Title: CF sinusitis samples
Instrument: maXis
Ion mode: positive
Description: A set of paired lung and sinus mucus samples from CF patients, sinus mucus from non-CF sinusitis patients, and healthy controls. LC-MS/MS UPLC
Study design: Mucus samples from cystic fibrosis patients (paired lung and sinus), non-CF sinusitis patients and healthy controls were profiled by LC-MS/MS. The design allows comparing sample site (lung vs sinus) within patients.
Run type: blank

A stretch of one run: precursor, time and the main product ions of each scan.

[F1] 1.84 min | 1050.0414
large [>30%]:
129.0506
medium [5-30%]:
129.9804, 130.0508, 355.0600, 481.3675, 700.3630, 704.5511, 712.2262, 797.6030, 808.0179, 817.6295, 823.7698, 876.1093, 908.5914, 922.0121, 943.9319, 944.0297, 944.9924, 945.9936, 978.5267, 1005.9621, 1006.9818

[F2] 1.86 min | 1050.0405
large [>30%]:
129.0495
medium [5-30%]:
130.0595, 131.0536, 132.9029, 175.0340, 909.6476, 909.9477, 921.9879, 943.9677, 947.5306, 978.8380, 995.7719, 1002.6856, 1005.9581, 1018.5719, 1047.9792
small [<5%]:
129.1310, 936.5419, 948.5601

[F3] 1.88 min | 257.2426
large [>30%]:
106.9659, 107.0833, 115.9676, 126.9399, 134.9414, 142.9828, 149.1325, 161.0051, 176.9958, 177.9104, 181.9762, 183.9116, 185.8952, 186.9060, 198.9120, 200.9218, 200.9422, 205.9052, 216.9264, 221.9261, 234.9391, 236.9451

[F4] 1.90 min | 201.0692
large [>30%]:
122.9462, 133.9745, 140.9551, 158.9690, 176.9757
medium [5-30%]:
97.9277, 103.9352, 110.9418, 115.9954, 123.9434, 130.9761, 131.9962, 138.9793, 141.9685, 150.9524, 150.9717, 153.9662, 156.9712, 160.9653, 168.9621, 175.9700, 194.9060

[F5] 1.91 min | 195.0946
large [>30%]:
94.9318, 96.9885, 113.9575, 124.0727, 125.9373, 128.0725, 131.0149, 131.9528, 134.9429, 138.0758, 138.9484, 140.9105, 140.9577, 152.9997, 156.9594, 157.0061, 158.9672, 160.9860, 174.9674, 176.9296, 178.9019, 178.9392

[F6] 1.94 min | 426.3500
large [>30%]:
133.0462, 149.0422, 167.0538, 243.8633, 313.1968, 339.2169
medium [5-30%]:
132.1014, 217.9770, 231.8843, 233.0616, 252.9403, 273.8794, 287.0703, 294.8439, 296.9493, 310.9027, 314.8347, 315.8455, 318.8163, 335.7948, 372.3315, 374.9589

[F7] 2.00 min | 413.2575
large [>30%]:
217.0788, 239.9354, 261.1015, 265.8696, 270.0100, 274.8897, 276.9079, 285.1717, 289.9436, 302.8218, 307.8329, 310.3521, 324.2190, 333.8720, 334.8619, 335.8604, 338.8835, 341.2322, 346.9394, 369.2389, 370.8752, 384.8618

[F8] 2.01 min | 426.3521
large [>30%]:
133.0461, 134.0459, 149.0421, 150.0447, 275.1653, 292.8993, 297.8451, 298.8936, 360.8472, 386.8469, 391.8861
medium [5-30%]:
103.0262, 107.0853, 221.1086, 224.9217, 234.9156, 290.8321, 298.8419, 304.8499, 316.8472, 318.9194, 382.7876

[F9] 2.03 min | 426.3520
large [>30%]:
133.0459, 149.0417, 167.0559, 215.8812, 216.9147, 219.1038, 240.9353, 253.8876, 279.9164, 280.9028, 290.8932, 291.8988, 295.1242, 296.1993, 296.8601, 299.9006, 312.9061, 338.3964, 339.1509, 341.2359, 362.8548, 386.3586

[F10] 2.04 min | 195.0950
large [>30%]:
116.9318, 122.9425, 123.0109, 123.9464, 134.9433, 138.9462, 140.9554, 144.9121, 156.9587, 158.9647, 160.9683
medium [5-30%]:
100.9521, 111.9818, 117.9304, 120.9361, 123.8489, 131.9734, 135.9374, 139.9153, 146.9749, 150.9511, 152.9308

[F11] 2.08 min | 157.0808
large [>30%]:
88.9486, 97.9563, 106.9611, 113.0267, 114.9475, 115.9664, 116.9289, 117.9109, 120.9373, 122.9469, 124.9677, 133.9791, 134.9339, 134.9900, 138.9494, 139.9341, 140.9554, 142.9803, 144.9097, 148.9424
medium [5-30%]:
89.9533, 152.9490

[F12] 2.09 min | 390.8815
large [>30%]:
127.9554, 149.0214, 183.1729, 230.9309, 260.8893, 276.8827, 288.9482, 291.8954, 294.1779, 307.9237, 313.2183, 316.8592, 321.8440, 328.8690, 329.1794, 331.2118, 333.8829, 335.8604, 342.3765, 345.2400, 347.1767, 353.3483

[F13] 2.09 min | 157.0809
large [>30%]:
116.9278, 124.9734, 133.9768
medium [5-30%]:
88.9538, 96.9297, 97.9592, 102.9535, 106.9616, 108.9593, 115.9676, 120.9432, 126.9713, 134.9368, 138.9521, 140.9470, 142.9804, 152.9529
small [<5%]:
124.9477, 148.9454

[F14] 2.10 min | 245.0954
large [>30%]:
116.9641, 118.9266, 120.0797, 134.9414, 140.9577, 151.0391, 154.0724, 156.9687, 163.8979, 164.9799, 171.9357, 176.9718, 185.9007, 195.9061, 199.9824, 201.9408, 205.0323, 205.9024, 210.9244, 221.9232, 230.9246, 236.9086

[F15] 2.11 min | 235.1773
large [>30%]:
95.9213, 112.9188, 112.9886, 116.1005, 116.9267, 134.9421, 140.9169, 150.9193, 153.0267, 160.9069, 160.9910, 164.9237, 167.0364, 168.9226, 182.9305, 183.9139, 186.9142, 194.9057, 199.9265, 200.9206, 216.9189, 218.9334

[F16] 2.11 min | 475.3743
large [>30%]:
133.0467, 149.0421, 207.0663, 208.0648, 223.0595
medium [5-30%]:
133.0088, 134.0490, 135.0247, 135.0436, 150.0423, 167.0509, 168.0565, 209.0611, 224.0627, 225.0715, 241.0793, 263.8712, 275.1653, 319.8690, 357.0164, 357.3512, 359.0084

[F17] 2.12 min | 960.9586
large [>30%]:
219.1009, 346.0873, 394.4392, 411.4768, 545.9106, 701.7172, 734.6702, 780.7305, 794.8514, 798.2327, 806.4404, 842.2939, 957.9695, 958.9849
medium [5-30%]:
282.8073, 792.1829, 832.5898, 863.0107, 870.0172, 921.9637, 923.2876

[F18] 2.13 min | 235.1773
large [>30%]:
100.9481, 100.9921, 107.0812, 116.0018, 119.9576, 132.9009, 133.9031, 134.9377, 144.9432, 146.9122, 152.9495, 156.1096, 158.9622, 160.9159, 164.9160, 168.9245, 173.9292, 173.9457, 178.8647, 182.9076, 200.9221, 216.9203

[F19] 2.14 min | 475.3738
large [>30%]:
133.0477, 207.0651, 208.0665, 223.0587
medium [5-30%]:
134.0469, 135.0431, 149.0421, 167.0532, 174.9866, 200.0620, 209.0624, 224.0613, 225.0520, 225.0742, 269.8792, 275.8888, 282.8508, 284.1677, 413.2635, 420.8102, 469.1460, 473.3147

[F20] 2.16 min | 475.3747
large [>30%]:
149.0415, 207.0661, 223.0594
medium [5-30%]:
133.0111, 133.0471, 150.0432, 151.0475, 167.0522, 191.0425, 208.0680, 209.0631, 224.0612, 225.0719, 241.0774, 306.8629, 317.0563, 329.8803, 379.3300, 386.9378, 392.8282, 392.8953, 473.3129

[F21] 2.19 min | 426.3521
large [>30%]:
133.0467, 149.0413, 160.9355, 291.0052, 296.8900, 310.8220, 313.1984, 321.2088, 331.2051, 334.0211, 345.8689, 350.8267, 352.9444, 368.8463, 401.8970
medium [5-30%]:
150.0428, 161.1300, 167.0535, 177.8626, 202.0369, 285.8611, 338.8725

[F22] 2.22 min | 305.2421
large [>30%]:
128.9863, 130.9693, 133.0478, 180.9467, 194.9185, 198.9260, 203.0112, 213.9178, 224.8829, 226.9019, 227.8799, 233.9405, 235.9233, 236.9055, 237.8784, 242.8450, 249.9140, 261.9061, 263.9007, 269.9240, 274.8848, 279.1212

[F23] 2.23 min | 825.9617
large [>30%]:
825.9573
medium [5-30%]:
134.9969, 360.8623, 413.2509, 558.1378, 580.8190, 585.8900, 588.1515, 593.8702, 596.7545, 609.1865, 630.7511, 638.7937, 649.2988, 656.8003, 697.0489, 707.1789, 711.7483, 731.8248, 823.4329
small [<5%]:
746.8845

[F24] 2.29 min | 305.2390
large [>30%]:
105.0643, 117.0050, 122.0087, 180.9467, 183.9089, 184.9494, 185.8979, 190.9132, 194.9043, 206.8916, 206.9146, 209.9457, 212.9206, 216.9176, 227.8816, 230.9307, 233.9010, 237.8748, 239.9293, 241.0063, 245.8924, 263.9024

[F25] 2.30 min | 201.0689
large [>30%]:
116.9312, 120.9535, 122.9451, 139.9483, 140.9572, 150.9560, 158.9653, 160.9683, 168.9642, 176.9755
medium [5-30%]:
97.9651, 97.9938, 104.9583, 124.9454, 130.9648, 132.9583, 145.9465, 148.9703, 150.9763, 157.9573, 174.9656, 174.9866

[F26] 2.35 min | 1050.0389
large [>30%]:
129.0514, 896.6214
medium [5-30%]:
126.0245, 131.0547, 153.0489, 209.1075, 366.1326, 503.1032, 751.8367, 769.7093, 813.7360, 884.2987, 905.0555, 921.9879, 943.9686, 945.0032, 1005.5991, 1005.8958, 1005.9715
small [<5%]:
129.1310

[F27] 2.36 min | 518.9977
large [>30%]:
153.0489, 278.0084, 338.8725, 351.8236, 355.9230, 357.8593, 381.3522, 386.9769, 396.9134, 399.3397, 402.3639, 410.8795, 411.2992, 415.2722, 424.4744, 433.4906, 442.4816, 459.8215, 460.4790, 480.4738, 498.4936, 499.0003

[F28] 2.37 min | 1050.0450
large [>30%]:
129.0513, 130.0553, 776.6486
medium [5-30%]:
303.1232, 499.9077, 510.9093, 513.9141, 769.7369, 794.7728, 848.3579, 883.7661, 943.9971, 989.9274, 1005.9668, 1006.9435, 1007.9672, 1048.0050, 1048.0502
small [<5%]:
470.2415, 493.4853

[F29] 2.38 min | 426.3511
large [>30%]:
133.0469, 134.9391, 149.0430, 149.1349, 167.0523, 192.9784, 257.1738, 264.8808, 274.8452, 286.3256, 302.8565, 312.0267, 323.8858, 325.2339, 335.3646, 339.2242, 339.8513, 344.3199, 348.8697, 368.8107, 376.8457, 383.8825

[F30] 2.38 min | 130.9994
large [>30%]:
97.9907, 116.9297, 126.9690

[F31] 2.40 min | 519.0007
large [>30%]:
135.9211, 320.8664, 333.9629, 335.9589, 337.3172, 341.4050, 359.2460, 375.8959, 377.4022, 395.4859, 426.8205, 429.8354, 451.4845, 452.4895, 452.8706, 453.9978, 477.3327, 480.1413, 480.9659, 498.6936, 499.4850, 507.4952

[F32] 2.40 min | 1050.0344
large [>30%]:
129.0496
medium [5-30%]:
131.0946, 652.7365, 778.8076, 784.9512, 845.2885, 848.1492, 848.6826, 872.6666, 877.5354, 905.2471, 921.9940, 943.9869, 944.0358, 945.0389, 967.0002, 1005.9526
small [<5%]:
577.3182, 1023.9588

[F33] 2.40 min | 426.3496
large [>30%]:
133.0452, 135.0444, 149.0434, 150.0623, 157.0186, 167.0500, 183.9710, 205.9509, 230.9034, 232.9098, 267.1562, 299.8784, 302.8704, 331.2191, 331.3640, 331.8278, 332.8872, 357.8746, 358.3639, 358.8765, 361.3312, 364.1095

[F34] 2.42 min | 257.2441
large [>30%]:
100.9641, 106.9618, 116.9254, 116.9684, 132.9376, 133.9768, 147.0449, 165.8938, 167.0312, 167.9172, 182.8686, 190.9187, 191.9320, 194.9907, 198.9097, 200.9243, 203.9111, 207.0377, 213.9226, 218.9342, 234.9327, 236.9425

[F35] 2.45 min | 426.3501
large [>30%]:
133.0471, 149.0410, 308.9058
medium [5-30%]:
107.0833, 167.0532, 168.0488, 176.9613, 194.9018, 230.9246, 253.9542, 288.8061, 301.7077, 301.9117, 303.1786, 322.8587, 336.8861, 350.8276, 351.8348, 383.0212, 388.2896, 389.2195, 389.9580

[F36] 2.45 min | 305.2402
large [>30%]:
116.9663, 121.9845, 124.9877, 134.9854, 137.0045, 145.0079, 149.0426, 194.1302, 194.9034, 209.8724, 227.8761, 228.9179, 234.9198, 237.8797, 237.9052, 245.8911, 246.8747, 247.0843, 257.1265, 259.8842, 263.8983, 276.1037

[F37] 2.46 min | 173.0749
large [>30%]:
115.9653, 118.9321, 134.9397, 138.9480, 156.9596
medium [5-30%]:
89.9496, 92.9028, 93.0659, 105.0317, 108.9822, 116.9327, 117.9325, 122.9580, 125.9842, 129.0224, 132.0054, 136.9300, 136.9486, 154.9952, 158.9697, 165.1384, 170.9611

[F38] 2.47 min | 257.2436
large [>30%]:
116.9706, 132.9927, 140.9152, 146.8832, 149.0426, 151.0000, 153.0218, 158.9228, 166.9310, 186.9196, 192.9176, 196.9202, 198.9214, 200.9249, 201.9216, 207.9981, 212.9148, 218.9336, 229.0624, 236.9374, 239.9330, 248.9334

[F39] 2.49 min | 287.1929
large [>30%]:
97.9907, 129.9918, 136.9370, 142.9997, 143.9434, 143.9936, 174.1294, 189.9492, 198.9064, 200.9465, 202.9913, 206.9632, 210.1217, 220.9281, 227.8802, 229.9096, 237.9063, 244.9239, 245.1080, 245.9126, 245.9719, 246.8872

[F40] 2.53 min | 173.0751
large [>30%]:
116.9315, 131.9985, 156.9628
medium [5-30%]:
106.9587, 110.0026, 110.9711, 113.0098, 114.9667, 114.9923, 115.9633, 118.9418, 126.1272, 133.9770, 134.9401, 134.9756, 135.9403, 135.9583, 136.9366, 138.9483, 142.9804, 164.9978, 170.9663

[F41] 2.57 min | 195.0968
large [>30%]:
106.9762, 116.9310, 118.9201, 134.9391, 136.9416, 137.1140, 138.9495, 140.9591, 151.0391, 152.9506, 156.9288, 156.9627, 170.9585, 174.9720, 183.0382, 192.9728
medium [5-30%]:
100.9501, 122.9447, 135.0039, 151.0929, 157.9576, 187.9932

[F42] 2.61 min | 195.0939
large [>30%]:
101.9481, 109.0029, 116.9325, 122.0132, 122.9435, 123.0838, 123.9420, 134.9356, 134.9553, 134.9940, 136.9370, 138.0618, 138.9486, 140.9483, 147.1004, 151.0269, 151.0917, 158.9045, 161.9115, 174.9704, 189.1300
medium [5-30%]:
136.9742

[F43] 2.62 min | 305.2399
large [>30%]:
134.9345, 137.0045, 150.9657, 152.9504, 160.9077, 172.9732, 189.9218, 194.9101, 196.9437, 196.9828, 203.9082, 212.1430, 214.9941, 220.9400, 225.8987, 227.8858, 239.8707, 241.0001, 249.9046, 253.9256, 255.8224, 268.8834

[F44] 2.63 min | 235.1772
large [>30%]:
97.9887, 100.9901, 114.9475, 119.9619, 125.9619, 143.0875, 144.0820, 160.0203, 160.9052, 165.9014, 167.9095, 168.9256, 170.9559, 172.9448, 182.9144, 183.9143, 185.9142, 194.9074, 200.9214, 200.9414, 216.9293, 218.9322

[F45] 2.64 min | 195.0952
large [>30%]:
109.1048, 111.0026, 113.9362, 116.9285, 122.9425, 125.9686, 129.0609, 130.9579, 133.1006, 134.9385, 135.9414, 140.9601, 152.9445, 153.0169, 156.9574, 165.0029, 168.9219, 170.9272, 174.9671, 181.9252, 184.9711, 193.1014

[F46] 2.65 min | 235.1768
large [>30%]:
86.0922, 95.0482, 98.9703, 116.9310, 118.9657, 125.9664, 134.9229, 150.9105, 153.0095, 160.9330, 178.9152, 182.9095, 188.9877, 191.9361, 194.9090, 198.9092, 200.9229, 208.9176, 209.0873, 209.9486, 216.9198, 218.9371

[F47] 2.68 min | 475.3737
large [>30%]:
149.0422, 207.0654, 223.0603
medium [5-30%]:
133.0470, 134.0480, 151.0402, 167.0510, 200.0627, 202.0539, 208.0645, 209.0628, 224.0609, 303.2375, 313.2142, 326.8618, 328.8762, 334.4104, 335.1714, 371.8401, 384.7408, 409.4245, 427.8078

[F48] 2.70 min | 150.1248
large [>30%]:
135.1008
medium [5-30%]:
99.0019, 117.0573, 120.0773, 121.0871, 134.0929, 136.1066, 150.1250
small [<5%]:
104.0062, 107.0709, 108.0720, 116.9321, 118.0601, 132.0762, 136.9300, 138.9448, 140.9695

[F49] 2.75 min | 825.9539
large [>30%]:
413.2671, 511.3052, 532.9455, 601.8749, 604.2355, 656.7798, 693.9837, 761.6417, 821.9772, 825.9559
medium [5-30%]:
597.8439, 603.8198, 618.7629, 660.7641, 667.7809, 716.6786, 729.7857, 738.0454, 750.2877, 783.7529, 822.3253, 824.0097

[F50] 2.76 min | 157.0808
large [>30%]:
88.9491, 97.9539, 97.9887, 99.0376, 99.9229, 106.9626, 107.9582, 118.9260, 124.9699, 126.9449, 133.9777, 142.9846, 143.9792
medium [5-30%]:
97.0630, 98.9718, 109.0258, 115.9665, 116.9684, 122.9446, 134.9320, 134.9784, 140.9601

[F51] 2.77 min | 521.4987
large [>30%]:
226.0064, 312.7665, 324.9218, 325.8982, 354.9287, 358.0400, 380.2415, 395.4779, 404.9749, 428.8251, 432.4760, 433.9714, 442.4791, 442.5245, 446.8471, 451.4814, 480.4870, 498.4666, 498.4948, 498.9959, 499.0537, 507.4879

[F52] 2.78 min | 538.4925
large [>30%]:
300.2369, 346.9135, 376.4594, 384.0424, 386.4761, 387.0043, 424.4637, 442.4754, 443.8527, 447.8447, 451.0597, 451.4798, 453.3196, 453.9714, 463.4689, 480.9571, 489.4672, 489.5012, 498.4892, 498.9837, 507.4911, 515.4537

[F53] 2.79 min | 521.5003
large [>30%]:
377.4592, 395.4848, 406.9036, 424.4695, 434.7636, 442.4825, 442.9936, 451.4832, 451.9943, 480.4788, 498.4875, 498.9866, 507.4926
medium [5-30%]:
235.0895, 347.8519, 356.8284, 372.7463, 386.4677, 407.0079, 408.3862, 454.9397, 456.8136

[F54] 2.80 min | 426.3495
large [>30%]:
133.0494, 135.0547, 149.0411, 341.2249, 344.3642
medium [5-30%]:
140.9766, 150.0419, 220.9015, 250.9061, 254.8715, 268.3318, 284.1744, 297.3267, 303.8998, 312.8322, 312.9071, 313.1878, 318.8057, 323.2236, 328.8817, 353.8535, 383.0524

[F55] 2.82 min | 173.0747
large [>30%]:
98.9524, 102.9515, 134.9396, 138.9481, 141.0570, 169.9400
medium [5-30%]:
93.0295, 113.9575, 116.9282, 116.9447, 120.9385, 122.9535, 124.9742, 126.9668, 131.9573, 142.9831, 150.9975, 153.9439, 154.9407, 156.9610, 157.0435, 157.9701

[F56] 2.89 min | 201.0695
large [>30%]:
122.9472, 140.9569, 150.9516, 158.9669, 176.9760
medium [5-30%]:
97.9670, 97.9907, 98.9703, 101.9443, 112.9527, 116.9299, 118.9244, 123.9575, 124.9499, 128.9185, 134.9419, 136.9695, 137.9355, 149.9648, 156.9712, 161.0996, 178.9498

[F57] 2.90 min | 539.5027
large [>30%]:
395.9834, 451.4849, 480.4743, 498.4838, 507.4870
medium [5-30%]:
107.9665, 325.9521, 369.9084, 381.7098, 386.4625, 404.4944, 412.8990, 414.8464, 418.8324, 424.9682, 440.4421, 442.4778, 452.4667, 460.4875, 479.4874, 489.4816, 507.9827

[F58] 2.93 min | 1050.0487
large [>30%]:
129.0506
medium [5-30%]:
130.0553, 134.9992, 440.9017, 554.4437, 738.7538, 817.8116, 822.6221, 873.5369, 921.9697, 936.6880, 939.8580, 1005.9589, 1006.9248, 1006.9753, 1009.9331
small [<5%]:
130.1552, 816.2074

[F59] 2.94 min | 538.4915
large [>30%]:
480.4721, 498.4810
medium [5-30%]:
284.8894, 303.2272, 363.9994, 395.4818, 404.8587, 420.8632, 422.4243, 422.8334, 424.2751, 424.4773, 426.8205, 433.4947, 442.5329, 451.4881, 464.8667, 507.4818, 510.0145, 518.6712, 518.9885, 533.7636

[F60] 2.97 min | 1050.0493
large [>30%]:
129.0504
medium [5-30%]:
130.0508, 130.1484, 235.1353, 672.1904, 735.7709, 826.6397, 901.0964, 932.6176, 943.9805, 945.9752, 946.3364, 1005.9633
small [<5%]:
809.2743, 821.6976, 910.8184, 920.2544, 997.6252

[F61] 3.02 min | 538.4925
large [>30%]:
219.1009, 321.9654, 330.8714, 386.1044, 395.4794, 404.0463, 424.4663, 428.8540, 436.8367, 451.4840, 459.4716, 463.3190, 470.3278, 480.4575, 480.4648, 480.4822, 489.4813, 491.5552, 498.4831, 507.4810, 509.9889, 518.9878

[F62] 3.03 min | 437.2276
large [>30%]:
437.2273
medium [5-30%]:
109.0965, 112.9506, 124.9899, 151.0367, 197.9952, 229.9760, 253.0131, 256.9377, 267.1269, 287.0366, 311.8790, 312.9061, 327.8736, 331.2335, 336.8860, 337.1308, 347.1915, 348.8585, 360.8585, 363.3693, 375.3212

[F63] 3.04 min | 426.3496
large [>30%]:
133.0485, 149.0425, 171.0574, 203.9111, 234.8820, 241.9619, 257.1292, 262.0317, 273.9156, 279.2109, 292.9163, 325.2303
medium [5-30%]:
135.0524, 152.9529, 219.9471, 288.8873, 299.8990, 300.8821, 327.1785, 331.2372, 386.8420, 391.8782
